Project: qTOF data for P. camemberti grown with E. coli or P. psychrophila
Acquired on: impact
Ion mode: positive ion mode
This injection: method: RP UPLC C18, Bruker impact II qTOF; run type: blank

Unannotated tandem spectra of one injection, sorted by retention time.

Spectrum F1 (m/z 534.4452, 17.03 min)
peak_mz;Rel. Int.
534.4456;100
532.3811;5
531.4023;1
531.3708;1
515.3582;1
370.3315;1
523.4961;1
532.4600;1
293.7039;1
531.4484;1
409.0774;1
457.3360;1

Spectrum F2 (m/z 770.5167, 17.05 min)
peak_mz;Rel. Int.
770.5214;100
768.0425;48
768.5472;33
768.4869;5
768.9998;3
768.1298;3
766.8593;3
708.4294;2
701.1187;2
727.9771;2
694.3815;2
767.6339;2
449.3100;2
693.7886;2
257.1742;2
677.6721;2
731.7206;2
768.1937;2
734.0394;2

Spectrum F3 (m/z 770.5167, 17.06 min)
peak_mz;Rel. Int.
770.5215;100
85.0642;30
143.1064;12
113.0592;11
67.0534;8
81.0303;5
201.1464;5
409.2640;5
59.0481;4
114.0908;4
89.0584;4
102.0672;3
71.0853;3
177.1113;3
331.2031;3
70.0681;3
117.0923;3
720.4934;3
73.0287;3
115.0737;3
166.8533;3
719.4830;3
380.2377;3
249.0411;3
80.0539;3
339.2341;3
505.3371;3
671.4319;3
101.0976;3
516.3444;3
680.5308;2
86.0661;2
156.0739;2
313.1971;2
621.4093;2
396.2246;2

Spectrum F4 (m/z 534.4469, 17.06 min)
peak_mz;Rel. Int.
534.4463;100
532.3843;5
531.3832;1
370.3293;1
532.4398;1
293.2025;1
522.3893;1
515.3566;1
99.0779;1
322.2201;1

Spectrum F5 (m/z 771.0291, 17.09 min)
peak_mz;Rel. Int.
771.0231;100
768.0449;53
768.5448;49
769.0467;22
769.0068;7
481.2897;4
768.6786;3
377.0832;3
769.1290;3
535.8130;3
229.1561;2
726.2686;2
764.4973;2
286.1872;2
769.1816;2
433.9211;2
622.5744;2
769.4382;2
215.1625;2
262.1990;2
271.1857;2
661.7426;2
478.3144;2
768.4612;2
768.7288;2

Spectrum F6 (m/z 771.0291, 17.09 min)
peak_mz;Rel. Int.
771.0232;100
85.0647;31
81.0299;24
143.1054;21
201.1458;9
89.0594;8
113.0591;8
99.0792;7
133.0853;6
102.0659;5
719.9908;5
86.0667;4
207.7818;4
159.1039;4
202.1490;4
408.2521;3
157.1214;3
146.0936;3
525.8563;3
117.0928;3
115.0739;3
467.8031;3
339.2159;3
331.2130;3
80.0529;3
85.1008;3
687.4522;3
438.2821;3
220.1501;2
409.2596;2
97.0643;2
205.8787;2
440.2796;2
279.8258;2
583.9235;2
69.0677;2

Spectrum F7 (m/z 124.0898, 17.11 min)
peak_mz;Rel. Int.
57.9352;100
80.0487;66
64.9257;45
95.0573;21
66.0323;20
66.0463;17
93.0575;16
82.0386;12
116.9684;12
75.9390;10
91.0404;9
96.0443;8
73.9285;7
67.0270;6
122.0820;6

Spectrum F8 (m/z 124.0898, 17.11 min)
peak_mz;Rel. Int.
57.9343;100
64.9255;31
80.0818;14
80.0471;12
58.9314;11
109.0712;11
72.9364;8
81.0462;8
75.9238;7
80.0574;7

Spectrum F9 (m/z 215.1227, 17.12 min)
peak_mz;Rel. Int.
215.1236;100
213.1080;4
213.1464;3
176.9537;2
161.1355;2
163.1471;1
192.8750;1
198.1246;1
157.0228;1
198.1565;1
199.1611;1
129.9847;1
155.0764;1
169.8312;1
197.1495;1
128.9971;1
198.1827;1
175.0944;1
213.2065;1
148.9312;1

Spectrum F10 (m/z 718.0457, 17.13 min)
peak_mz;Rel. Int.
715.0331;100
714.5321;80
715.5346;35
716.0363;23
708.4977;12
716.5376;9

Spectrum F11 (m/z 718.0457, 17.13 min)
peak_mz;Rel. Int.
99.0796;100
157.1210;81
81.0301;60
115.0743;27
117.0908;17
371.2373;15
101.0949;14
429.2773;13
698.4668;13
87.0425;11
215.1617;10
81.0693;9
353.2274;9
158.1248;9
59.0479;8
698.9678;7
175.1302;7
295.1855;7
100.0827;6
699.4666;6
255.1532;6
57.0327;6
438.2859;5
177.1112;5
679.4565;5
89.0591;5
411.2664;4
389.2478;4
313.1967;4
73.0274;4
469.3077;3
527.3525;3

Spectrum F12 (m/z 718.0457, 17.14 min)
peak_mz;Rel. Int.
698.4631;100
698.9651;80
99.0800;73
81.0302;56
157.1206;44
699.4657;34
115.0739;33
117.0898;24
371.2375;24
429.2790;21
81.0688;21
59.0476;16
97.0635;14
89.0590;13
699.9647;13
87.0424;13
679.4525;12
487.3196;12
353.2293;12
70.0635;10
545.3605;10
255.1551;10
411.2690;9
100.0820;9
525.3495;9
102.0664;9
295.1866;9
101.0951;8
563.3672;8
73.0272;8
331.2060;8
133.0847;8
389.2492;8
57.0319;7
313.1967;7
621.4150;7

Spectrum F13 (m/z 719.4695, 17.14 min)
peak_mz;Rel. Int.
717.0093;100
717.5112;84

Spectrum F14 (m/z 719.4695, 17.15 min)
peak_mz;Rel. Int.
99.0793;100
157.1214;79
81.0301;56
115.0741;26
117.0902;20
698.4628;16
429.2795;15
698.9656;13
371.2384;13
81.0690;11

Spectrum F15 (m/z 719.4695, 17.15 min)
peak_mz;Rel. Int.
698.4632;100
698.9656;60
99.0794;54
81.0302;36
699.4658;26
157.1215;26
115.0742;22
371.2376;18
487.3211;12
429.2791;11
295.1843;11
81.0696;10
353.2276;10
59.0484;10
411.2671;10
699.9688;10
89.0582;9
87.0424;8
101.0944;8
583.3871;7
447.2901;7
124.0811;7
114.0899;6

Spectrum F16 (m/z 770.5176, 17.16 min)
peak_mz;Rel. Int.
770.5194;100
768.0419;49
768.5429;43
767.9876;4
768.1185;3
767.5433;2
766.5396;2
767.8585;2
657.6176;2
767.4807;2
768.4458;2
716.5741;2
170.1108;2
452.2750;2
728.9059;2
768.8183;2
358.2304;2
175.1283;1
350.2752;1
766.6647;1
602.3627;1
682.9713;1
687.4414;1
768.1901;1

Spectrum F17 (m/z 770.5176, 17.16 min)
peak_mz;Rel. Int.
770.5206;100
85.0634;35
143.1058;22
81.0300;13
113.0598;9
67.0532;6
201.1469;6
89.0585;6
117.0911;5
188.1004;4
170.1098;3
99.0790;3
493.3774;3
86.0658;3
737.5079;3
102.0661;3
124.0789;3
146.0948;3
409.7660;3
133.0849;3
168.1037;2
554.3568;2
377.2332;2
554.8694;2
409.2503;2
496.8308;2
73.0269;2
177.1101;2
467.8037;2
481.9655;2
166.0851;2
467.3034;2
380.2502;2
472.7874;2
166.8496;2
473.3000;2

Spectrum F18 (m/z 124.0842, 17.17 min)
peak_mz;Rel. Int.
57.9344;100
64.9260;77
83.0592;28
78.0322;15
80.0483;14
68.0242;12
66.0345;12
67.0413;11
91.0408;8
81.9363;8
63.0227;7
107.0569;7
81.0509;7
58.9311;6

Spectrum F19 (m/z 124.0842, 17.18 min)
peak_mz;Rel. Int.
57.9335;100
64.9257;37
80.0484;35
57.9439;13
101.9476;10
66.0318;10
63.0272;8
83.9358;7
75.0218;6

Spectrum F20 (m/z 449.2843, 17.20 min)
peak_mz;Rel. Int.
449.2834;100
447.2610;6
447.3356;4
447.3214;3
447.3840;3
446.2827;2
167.9902;2
381.2919;2
428.2660;2
329.3182;1
446.3098;1
313.7862;1
171.0999;1
233.9418;1
304.1926;1
403.9749;1
301.2428;1
411.2660;1
101.0750;1
294.1757;1
410.2599;1
430.1291;1
446.3627;1
155.0826;1

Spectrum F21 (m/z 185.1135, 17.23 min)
peak_mz;Rel. Int.
57.9337;100
116.9714;42
59.9299;37
126.9664;33
98.9601;18
75.9446;16
84.9441;16
118.9670;14
128.9614;10
58.9423;9
60.9364;8
85.9391;8
73.9285;7
115.0544;5
169.0573;5
114.9430;5
87.9324;5
112.9513;5
132.9456;5
158.9568;5
158.9775;4
130.9521;4
120.9408;4
150.9551;4
154.0689;4
65.0418;3
118.9881;3
77.9385;3
82.0648;3
101.9794;3
148.9606;3
157.0722;3
100.9560;3
62.9275;3
105.0428;3
79.0519;3

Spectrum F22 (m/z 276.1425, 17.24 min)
peak_mz;Rel. Int.
276.1422;100
230.1365;39
274.2711;13
274.1694;7
87.0429;6
231.1387;6
184.1317;4
274.2946;3
107.9671;3
149.0196;3
125.1283;2
129.9878;2
274.1409;2
257.9555;2
144.0978;2
257.9119;2
236.1143;2
223.0984;1
221.1139;1
231.1839;1
111.1192;1
138.1299;1
257.1339;1
255.9101;1
85.9972;1
156.1352;1
149.0526;1
221.2085;1
233.8984;1
240.0557;1
259.9065;1
203.1465;1
209.9733;1
219.0969;1
233.2210;1

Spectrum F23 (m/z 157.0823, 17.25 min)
peak_mz;Rel. Int.
157.0819;100
115.9620;12
90.9754;11
117.9580;5
116.9715;5
102.0637;4
114.9798;3
140.0763;2
97.0770;2
140.1033;2
100.0367;2
123.9680;2
112.9380;2
72.0791;2
115.0865;2
99.0883;1
127.9526;1
140.9501;1
87.9773;1
133.9750;1
130.9519;1
103.0854;1
111.0319;1
148.9798;1
139.0230;1
61.0172;1
137.9626;1

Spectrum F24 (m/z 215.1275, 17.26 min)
peak_mz;Rel. Int.
213.1460;100
213.1076;76
80.9466;32
95.0839;27
75.0578;25
111.1082;25
189.0032;24
97.1026;23
129.9869;22
156.1408;22
198.1487;22
196.1385;21
196.1760;21
161.9654;20
174.9532;19
145.0444;19
137.1309;18
156.1025;17
157.0629;17
165.9993;17
200.0646;16

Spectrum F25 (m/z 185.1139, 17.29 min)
peak_mz;Rel. Int.
57.9342;100
126.9654;67
116.9701;55
59.9294;53
75.9440;26
98.9613;26
132.9460;17
128.9608;15
58.9415;14
85.9385;10
60.9367;9
84.9440;9
118.9655;8
102.9547;6
102.9323;6
104.9612;6
122.9364;6
62.9286;5
150.9470;5
58.0727;5
117.0355;5
91.0530;5
139.9880;5
83.9288;5
110.9349;5
127.9725;5
74.9363;4
117.9741;4
182.0701;4
84.0443;4
76.9316;4
94.0622;4
158.9696;4
100.9542;4
113.9433;4
114.9534;4

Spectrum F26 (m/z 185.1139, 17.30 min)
peak_mz;Rel. Int.
57.9341;100
59.9296;38
126.9669;14
118.9659;10
116.9707;8
58.9420;7
77.0362;7
85.9389;7
98.9611;7
80.0463;5
77.9408;4
60.9375;4
90.0421;3
130.9485;3
113.9438;3
78.0354;3
87.9388;3
96.9880;3
75.9472;2
76.9379;2
142.0654;2
128.9685;2
148.9605;2
59.9523;2
75.9238;2
156.0808;2
145.0757;2
74.9373;1
84.9446;1
86.9392;1
128.0598;1

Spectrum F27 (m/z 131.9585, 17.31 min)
peak_mz;Rel. Int.
62.9279;100
64.9263;36
87.0215;17
77.0394;14
78.0392;14
56.0491;13
57.9321;12
92.0474;12
59.9291;11
63.0076;10
74.9345;10

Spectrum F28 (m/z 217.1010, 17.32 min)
peak_mz;Rel. Int.
217.1033;100
215.1252;15
202.1410;1
200.1275;1
119.0825;1
194.0195;1
175.0690;1
133.9259;1
199.1321;1
111.1146;1
170.1510;1
174.0585;1
172.9783;1
215.2490;1
156.1764;1
150.9290;1
163.1451;1
90.9817;1
193.9661;1
106.0473;1
179.1067;1
202.1063;1
80.9450;1
133.0396;1

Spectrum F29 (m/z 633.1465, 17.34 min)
peak_mz;Rel. Int.
633.1452;100
373.0966;12
630.0948;10
630.1894;9
630.7698;9
630.4309;8
372.0999;7
371.0994;6
286.1934;5
143.1047;5
631.1895;5
595.1540;5
631.4888;5
631.4338;4
228.1503;4
631.1077;3
447.1198;3
117.0905;3
333.8890;2
374.0997;2
133.0835;2
630.2485;2
630.7343;2
175.1305;2
315.7140;2

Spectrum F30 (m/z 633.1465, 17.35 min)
peak_mz;Rel. Int.
85.0633;100
73.0462;78
143.1055;70
81.0305;41
633.1433;30
357.0685;26
89.0579;25
99.0788;24
73.0273;19
267.0002;17
201.1478;15
281.0429;15
223.0617;15
177.1133;15
225.0592;15
287.0092;15
225.0412;15
299.0556;14
117.0892;14
207.0287;14
631.4725;13
59.0489;13
447.2868;13
86.0674;12
621.4044;12
67.0537;12
168.1085;12
164.0919;12
380.7443;11
300.0594;11
361.0245;11
301.0581;11
81.0694;10
415.2642;10
175.1287;10
356.0618;10
